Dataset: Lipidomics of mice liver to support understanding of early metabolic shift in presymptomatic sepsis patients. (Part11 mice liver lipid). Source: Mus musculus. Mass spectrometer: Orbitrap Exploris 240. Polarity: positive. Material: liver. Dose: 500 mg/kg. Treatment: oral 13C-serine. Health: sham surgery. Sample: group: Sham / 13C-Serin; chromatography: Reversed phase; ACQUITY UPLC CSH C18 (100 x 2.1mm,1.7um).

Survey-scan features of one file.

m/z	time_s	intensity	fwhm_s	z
790.212	317	2.6e6	5	1
804.554	321	9.0e6	7	1
808.512	321	1.9e6	6	1
854.569	322	5.7e6	7	1
670.242	325	2.3e7	5	1
876.560	331	3.3e6	6	1
830.569	340	5.6e7	6	1
852.554	340	2.4e6	7	1
902.575	341	2.1e6	6	1
762.507	342	3.3e6	6	1
780.554	343	1.2e7	7	1
686.182	344	9.4e6	6	1
730.538	344	5.6e6	7	1
804.554	347	5.0e6	7	1
626.216	352	6.4e6	5	1
792.554	355	4.6e6	7	1
756.554	358	2.6e7	14	-
806.569	364	1.0e8	7	1
788.522	364	8.2e6	7	1
828.551	364	5.0e6	6	1
780.553	364	1.9e7	7	1
757.557	364	1.3e7	14	1
702.214	364	1.4e6	7	1
202.078	367	6.6e6	8	1
738.507	367	2.7e6	6	1
818.568	367	1.8e6	10	1
878.282	368	1.9e7	7	1
815.214	368	1.9e6	6	-
850.251	369	2.2e8	7	1
892.299	369	3.2e6	7	1
871.180	369	2.2e6	7	1
203.086	369	1.6e6	7	-
906.313	369	5.4e6	7	1
832.584	369	2.1e6	9	1
762.507	371	2.2e6	6	1
626.216	374	1.6e6	6	1
702.214	377	5.4e6	6	1
730.245	377	4.2e6	6	1
685.187	378	1.5e6	6	1
782.569	379	1.5e8	7	1
804.551	379	6.4e6	6	1
698.499	379	4.0e6	6	1
754.562	379	3.3e6	7	1
768.554	381	4.4e6	7	1
723.143	392	4.2e6	6	1
707.169	392	5.5e6	5	1
744.260	392	4.2e6	7	1
595.137	392	3.7e6	7	1
702.214	393	2.1e7	7	1
730.245	393	1.4e7	7	1
667.176	394	1.8e6	7	1
764.522	394	6.1e6	15	-
738.507	395	2.2e6	10	1
759.587	396	2.0e6	5	1
766.531	396	1.4e6	14	1
756.554	396	5.3e7	7	1
794.569	396	4.2e6	8	1
744.554	397	3.6e7	7	1
790.537	397	2.3e6	6	1
776.522	397	2.1e6	7	1
369.352	399	5.0e6	9	1
765.525	400	2.9e6	15	-
703.575	402	3.5e7	8	1
725.557	403	1.5e6	4	1
828.551	404	4.2e7	11	1
1254.833	405	2.6e6	10	1
847.534	405	1.6e6	9	-
829.054	406	2.1e6	12	-
928.591	406	1.6e6	5	-
202.078	406	2.3e7	8	1
845.528	406	6.4e6	11	-
203.086	406	5.4e6	7	-
1220.338	406	3.4e6	9	2
201.645	406	2.9e6	8	-
422.762	406	2.8e6	9	2
1228.323	406	2.6e6	5	2
831.562	406	2.6e6	10	-
1270.318	406	1.9e6	7	2
1256.335	406	1.8e6	9	-
227.452	406	1.6e6	6	-
1263.824	406	1.4e6	6	-
806.569	407	2.1e9	8	1
740.522	407	1.3e7	6	1
825.543	407	6.2e6	7	2
201.639	407	1.7e6	8	-
826.546	407	3.9e6	7	-
859.538	407	1.7e6	8	2
890.523	408	2.6e6	12	1
1230.836	408	1.7e6	7	2
817.558	409	4.4e6	9	2
846.530	409	3.3e6	11	-
844.525	409	1.1e7	11	-
1255.330	409	3.0e6	9	-
1254.330	409	2.0e6	7	-
707.541	409	1.5e6	6	-
896.538	410	2.0e6	12	1
770.570	411	6.2e6	13	1
706.539	411	2.4e6	8	-
738.647	419	4.3e6	7	1
832.585	420	2.0e8	7	1
854.567	420	1.1e7	7	1
836.543	420	7.4e6	8	1
870.541	420	3.1e6	5	1
744.260	429	1.9e7	7	1
732.554	432	2.7e7	9	1
536.165	432	3.6e6	7	1
792.553	432	3.2e6	5	-
909.546	432	3.0e6	7	1
925.513	432	1.5e6	5	-
932.621	434	1.4e6	8	1
793.560	435	2.3e6	12	2
904.591	436	7.9e7	7	1
887.564	436	1.8e7	7	1
627.535	436	1.4e7	7	1
930.608	436	3.2e6	6	-
227.448	436	1.5e6	7	-
410.762	436	1.7e6	5	-
838.616	436	1.6e6	9	-
866.523	436	1.4e6	11	-
787.508	437	3.1e6	12	-
801.544	437	2.3e6	7	2
792.519	437	2.0e6	6	2
782.569	438	2.1e9	8	1
764.522	438	4.9e8	7	1
202.078	438	2.5e7	8	-
203.086	438	6.1e6	8	-
858.598	438	4.1e6	8	1
623.503	438	2.9e6	6	1
907.601	438	2.6e6	8	-
802.474	438	2.0e6	10	-
787.585	438	3.2e6	7	-
783.450	438	2.8e6	8	-
837.611	439	2.4e6	9	-
203.081	440	3.4e6	8	-
786.505	440	5.7e6	12	-
804.551	442	2.8e7	14	1
820.524	442	7.5e6	14	1
830.567	448	1.4e7	7	1
846.540	449	4.1e6	6	1
705.591	449	1.6e6	7	-
760.201	449	5.2e6	6	1
852.231	449	3.7e6	6	-
820.584	450	1.0e7	8	1
853.229	450	3.6e6	6	1
808.585	451	3.2e8	8	1
790.538	451	1.0e8	8	1
812.543	452	1.1e7	8	1
766.563	453	1.8e6	7	-
812.039	454	1.8e6	11	-
759.500	455	8.7e6	8	-
769.557	455	4.2e6	12	-
1156.322	455	3.6e6	9	-
1150.345	455	2.3e6	7	-
758.569	456	3.0e9	9	1
202.078	456	2.8e7	9	1
203.086	456	6.6e6	8	-
790.575	456	2.8e6	4	-
227.449	456	2.0e6	8	-
777.540	457	5.7e6	9	2
1156.829	457	5.4e6	6	1
1159.335	457	3.2e6	8	1
843.523	457	1.7e6	14	-
1191.321	457	1.5e6	7	-
770.061	457	6.2e6	10	2
834.597	457	5.2e6	10	1
1148.337	457	3.7e6	9	2
1157.324	457	3.1e6	9	2
398.762	457	2.1e6	12	2
776.232	458	3.7e6	9	1
742.198	458	1.7e6	5	1
796.525	459	9.9e6	14	1
781.055	459	3.2e6	12	-
1159.833	459	3.1e6	9	2
1182.331	459	2.3e6	5	2
811.540	459	1.8e6	6	-
1190.320	459	1.6e6	3	-
780.551	460	4.0e7	15	1
778.233	460	2.3e6	9	1
741.193	460	2.1e6	8	-
842.521	460	3.3e6	12	-
848.542	462	2.1e6	8	1
700.234	468	7.3e6	8	1
820.585	470	2.1e7	9	1
784.585	471	3.5e8	8	1
740.522	471	1.1e8	8	1
806.567	471	2.1e7	11	1
834.600	471	6.2e6	8	1
762.504	471	4.9e6	8	1
1480.039	471	2.6e6	6	1
822.540	472	4.7e6	9	1
720.553	474	1.8e6	7	1
792.591	479	2.0e6	13	1
924.270	482	1.3e8	8	1
967.318	482	2.7e6	8	1
966.315	482	2.5e6	9	-
952.301	483	9.1e6	9	1
980.333	483	5.4e6	9	1
850.251	483	1.8e6	9	1
788.520	485	3.5e6	10	1
766.538	486	5.5e7	9	1
